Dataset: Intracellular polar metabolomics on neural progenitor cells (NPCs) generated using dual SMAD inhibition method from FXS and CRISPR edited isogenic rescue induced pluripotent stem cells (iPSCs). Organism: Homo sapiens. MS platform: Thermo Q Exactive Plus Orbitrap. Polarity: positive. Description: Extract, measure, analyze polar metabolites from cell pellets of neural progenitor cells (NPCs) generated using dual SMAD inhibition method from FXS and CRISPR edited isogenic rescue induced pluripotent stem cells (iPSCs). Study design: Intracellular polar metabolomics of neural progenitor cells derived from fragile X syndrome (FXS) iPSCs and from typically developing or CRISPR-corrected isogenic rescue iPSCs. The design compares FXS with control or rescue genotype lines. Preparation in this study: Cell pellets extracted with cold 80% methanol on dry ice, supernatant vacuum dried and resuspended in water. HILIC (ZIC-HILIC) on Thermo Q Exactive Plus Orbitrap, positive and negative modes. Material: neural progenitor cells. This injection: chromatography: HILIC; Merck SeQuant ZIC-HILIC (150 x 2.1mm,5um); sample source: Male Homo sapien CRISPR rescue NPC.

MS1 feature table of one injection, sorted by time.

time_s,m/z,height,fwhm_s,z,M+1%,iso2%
690,195.076,6.3e4,55,-,-,-
690,207.113,5.7e4,60,-,-,-
690,100.040,5.6e4,42,-,-,-
692,424.101,2.8e5,10,-,-,-
692,142.948,8.8e4,63,-,-,-
692,185.630,5.0e4,14,-,-,-
693,294.202,7.5e4,37,-,-,-
693,182.165,5.5e4,25,-,-,-
693,120.066,5.3e4,17,-,-,-
695,127.087,5.2e5,38,-,-,-
695,222.181,6.5e4,71,-,-,-
695,174.076,5.9e4,22,-,-,-
695,205.004,5.1e4,22,-,-,-
695,166.134,4.7e4,12,-,-,-
695,298.197,4.6e4,14,-,-,-
695,147.084,4.1e4,13,-,-,-
696,369.249,5.5e5,19,1,21,-
696,91.055,1.4e5,16,-,-,-
696,105.099,8.4e4,75,-,-,-
696,128.954,5.7e4,20,-,-,-
696,145.062,4.6e4,19,-,-,-
696,84.012,4.2e4,12,-,-,-
697,185.128,2.6e5,22,-,-,-
697,618.073,6.0e4,7,-,-,-
697,235.107,5.8e4,25,-,-,-
697,89.060,5.7e4,10,-,-,-
697,203.081,4.8e4,13,-,-,-
697,85.029,4.4e4,16,-,-,-
699,280.983,1.2e5,76,-,-,-
699,119.086,1.1e5,68,-,-,-
699,73.085,6.7e4,49,-,-,-
699,190.086,4.5e4,23,-,-,-
700,183.080,8.6e4,69,-,-,-
700,182.092,6.7e4,59,-,-,-
700,148.087,4.9e4,24,-,-,-
700,140.107,4.7e4,19,-,-,-
700,150.112,4.7e4,27,-,-,-
700,142.134,4.5e4,14,-,-,-
702,87.092,6.8e5,49,-,-,-
702,357.249,1.6e5,22,-,-,-
702,191.186,7.8e4,23,-,-,-
702,220.925,7.4e4,40,-,-,-
702,225.123,7.1e4,29,-,-,-
702,252.192,6.1e4,17,-,-,-
702,103.087,5.3e4,30,-,-,-
702,266.123,5.3e4,14,-,-,-
703,201.972,7.9e4,75,-,-,-
703,143.118,6.7e4,131,-,-,-
705,81.034,5.6e4,13,-,-,-
705,223.154,4.1e4,16,-,-,-
706,88.079,7.2e4,23,-,-,-
706,126.066,5.6e4,37,-,-,-
706,167.093,5.4e4,35,-,-,-
706,278.995,4.2e4,7,-,-,-
706,108.081,3.8e4,14,-,-,-
708,156.042,2.6e5,55,-,-,-
708,603.024,9.8e4,10,-,-,-
708,204.123,8.8e4,33,-,-,-
708,178.086,6.4e4,65,-,-,-
708,96.064,6.0e4,79,-,-,-
708,120.066,4.8e4,14,-,-,-
708,219.134,4.7e4,13,-,-,-
709,118.091,7.6e4,23,-,-,-
709,417.376,6.4e4,29,-,-,-
709,120.091,6.4e4,49,-,-,-
710,598.067,3.1e5,13,-,-,-
710,422.035,1.6e5,13,-,-,-
710,158.165,6.4e4,86,-,-,-
710,105.074,5.9e4,32,-,-,-
710,250.038,5.7e4,12,-,-,-
710,180.138,5.0e4,23,-,-,-
712,581.041,9.3e4,10,-,-,-
712,828.087,8.6e4,13,-,-,-
712,183.076,7.5e4,35,-,-,-
712,97.040,4.3e4,22,-,-,-
713,250.051,2.9e5,16,-,-,-
713,222.112,1.0e5,75,-,-,-
713,277.061,7.0e4,7,-,-,-
713,250.118,5.9e4,62,-,-,-
713,185.077,4.0e4,13,-,-,-
715,586.993,1.4e5,16,-,-,-
715,136.067,9.3e4,20,-,-,-
715,168.102,5.8e4,25,-,-,-
715,216.065,5.6e4,17,-,-,-
715,206.067,5.4e4,13,-,-,-
715,142.123,5.4e4,49,-,-,-
715,152.082,4.8e4,10,-,-,-
715,234.185,4.5e4,10,-,-,-
716,136.056,8.9e4,36,-,-,-
716,123.060,5.8e4,125,-,-,-
716,165.070,5.1e4,20,-,-,-
716,176.070,4.6e4,13,-,-,-
718,545.965,2.7e5,17,1,34,-
718,563.977,2.6e5,14,1,24,18
718,122.006,1.0e5,73,-,-,-
718,91.054,9.9e4,13,-,-,-
718,127.050,5.6e4,46,-,-,-
718,253.118,5.2e4,13,-,-,-
718,169.133,4.6e4,12,-,-,-
718,97.048,4.2e4,17,-,-,-
